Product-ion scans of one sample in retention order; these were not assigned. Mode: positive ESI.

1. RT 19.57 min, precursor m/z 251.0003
peaks:
  213.103: 999
  212.096: 412
  92.049: 368
  98.984: 278
  185.108: 162
  235.111: 87
  183.092: 87
  195.092: 78
  184.100: 75
  168.081: 68
  135.055: 58
  69.070: 48
  131.002: 47
  186.092: 44
  185.083: 41
  105.036: 38
  228.980: 37
  107.060: 37
  110.060: 37
  93.058: 36
  147.084: 35
  234.103: 27

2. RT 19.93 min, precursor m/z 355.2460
peaks:
  355.247: 999
  336.327: 23
  195.064: 13
  88.076: 12
  106.087: 8

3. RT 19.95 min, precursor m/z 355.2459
peaks:
  355.247: 999
  336.328: 11
  195.063: 7
  88.076: 7
  106.087: 6

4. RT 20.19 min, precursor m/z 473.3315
peaks:
  205.080: 999
  191.064: 269
  309.291: 217
  206.083: 135
  238.254: 107
  224.238: 89
  212.238: 85
  310.294: 49
  207.076: 44
  264.269: 44
  192.067: 41
  428.311: 38
  283.276: 35
  86.060: 34
  177.049: 25
  254.249: 23
  239.257: 20

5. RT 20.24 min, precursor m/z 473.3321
peaks:
  205.080: 999
  191.064: 254
  309.291: 204
  206.083: 132
  238.254: 100
  212.238: 78
  224.238: 73
  207.076: 48
  310.295: 42
  264.270: 41
  428.311: 36
  283.277: 34
  86.060: 33
  192.067: 29
  177.049: 24
  386.365: 22
  254.249: 21
  342.338: 21

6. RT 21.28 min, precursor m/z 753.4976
peaks:
  753.499: 999
  329.212: 8

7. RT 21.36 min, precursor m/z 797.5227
peaks:
  797.525: 999
  89.060: 5

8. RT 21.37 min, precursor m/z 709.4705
peaks:
  709.472: 999
  329.213: 6

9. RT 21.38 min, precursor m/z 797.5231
peaks:
  797.525: 999
  797.848: 11

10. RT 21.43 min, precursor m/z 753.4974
peaks:
  753.499: 999
  753.817: 16

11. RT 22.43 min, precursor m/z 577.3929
peaks:
  577.394: 999
  395.169: 7

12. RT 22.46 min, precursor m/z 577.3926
peaks:
  577.394: 999
  395.169: 9
  355.138: 8

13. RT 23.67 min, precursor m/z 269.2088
peaks:
  267.150: 999
  269.210: 212
  238.111: 189
  252.126: 132
  225.102: 117
  224.095: 106
  237.102: 95
  211.087: 84
  98.984: 82
  131.002: 65
  239.114: 53
  81.070: 48
  251.119: 42
  95.086: 40
  253.129: 36
  149.012: 32
  135.118: 29
  226.107: 28
  71.086: 27
  69.070: 27
  83.086: 25
  223.087: 25

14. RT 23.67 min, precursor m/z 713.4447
peaks:
  713.446: 999
  313.236: 14
  89.060: 9
  575.506: 6

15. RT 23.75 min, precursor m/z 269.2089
peaks:
  267.150: 999
  269.209: 261
  238.111: 197
  224.095: 190
  225.102: 139
  252.127: 117
  211.087: 82
  131.002: 77
  237.103: 73
  98.984: 73
  226.106: 39
  239.115: 39
  253.131: 39
  149.013: 37
  212.092: 31
  71.086: 26
  237.010: 26
  95.086: 25
  254.250: 24
  223.086: 23
  177.008: 21
  91.054: 21

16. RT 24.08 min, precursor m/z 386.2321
peaks:
  359.102: 999
  227.060: 747
  245.070: 542
  303.040: 401
  368.390: 269
  263.081: 213
  360.106: 177
  57.070: 141
  301.133: 121
  319.143: 97
  341.092: 97
  180.055: 97
  208.086: 94
  189.060: 90
  170.997: 90
  161.029: 76
  228.063: 74
  377.113: 70
  217.092: 67
  369.393: 66
  246.074: 64
  189.008: 59

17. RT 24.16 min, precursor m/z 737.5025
peaks:
  737.504: 999
  89.060: 11
  133.086: 7

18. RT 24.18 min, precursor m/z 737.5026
peaks:
  737.504: 999
  89.060: 10
  133.086: 9

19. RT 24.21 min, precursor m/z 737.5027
peaks:
  737.504: 999
  89.060: 13
  133.086: 11

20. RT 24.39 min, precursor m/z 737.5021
peaks:
  737.504: 999
  355.217: 21
  337.206: 21
  349.140: 13
  649.383: 11
  441.184: 8
  89.060: 7
  367.147: 6
  133.086: 6
  567.432: 6

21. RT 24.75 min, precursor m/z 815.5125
peaks:
  815.515: 999
  815.842: 24

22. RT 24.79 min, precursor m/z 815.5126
peaks:
  815.515: 999
  815.844: 27
  815.979: 5

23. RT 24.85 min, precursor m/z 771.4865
peaks:
  771.488: 999
  771.810: 21

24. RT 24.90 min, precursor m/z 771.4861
peaks:
  771.488: 999
  771.809: 26
  771.936: 5

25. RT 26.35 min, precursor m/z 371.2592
peaks:
  203.072: 999
  202.064: 339
  371.260: 326
  204.075: 96
  205.068: 41

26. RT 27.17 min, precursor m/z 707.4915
peaks:
  707.493: 999
  341.267: 46
  563.506: 16
  564.509: 15
  404.289: 12
  342.271: 10
  238.254: 9
  89.060: 9
  404.791: 7
  133.086: 6

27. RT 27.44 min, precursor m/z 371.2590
peaks:
  203.072: 999
  371.260: 384
  202.064: 265
  204.075: 92
  205.068: 46
  153.089: 28

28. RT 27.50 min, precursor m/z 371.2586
peaks:
  203.072: 999
  371.260: 348
  202.064: 276
  204.075: 94
  205.068: 43
  153.089: 32

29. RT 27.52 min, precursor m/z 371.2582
peaks:
  203.072: 999
  371.260: 353
  202.064: 272
  204.075: 96
  205.068: 47
  153.089: 31

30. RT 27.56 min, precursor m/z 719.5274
peaks:
  371.260: 999
  372.263: 778
  203.071: 356
  373.259: 196
  371.670: 43
  371.875: 33
  374.260: 31
  204.075: 31
  371.371: 24

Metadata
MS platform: maXis
Preparation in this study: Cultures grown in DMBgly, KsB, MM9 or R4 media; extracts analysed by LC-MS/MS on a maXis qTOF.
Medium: R4
Run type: medium control
Dataset: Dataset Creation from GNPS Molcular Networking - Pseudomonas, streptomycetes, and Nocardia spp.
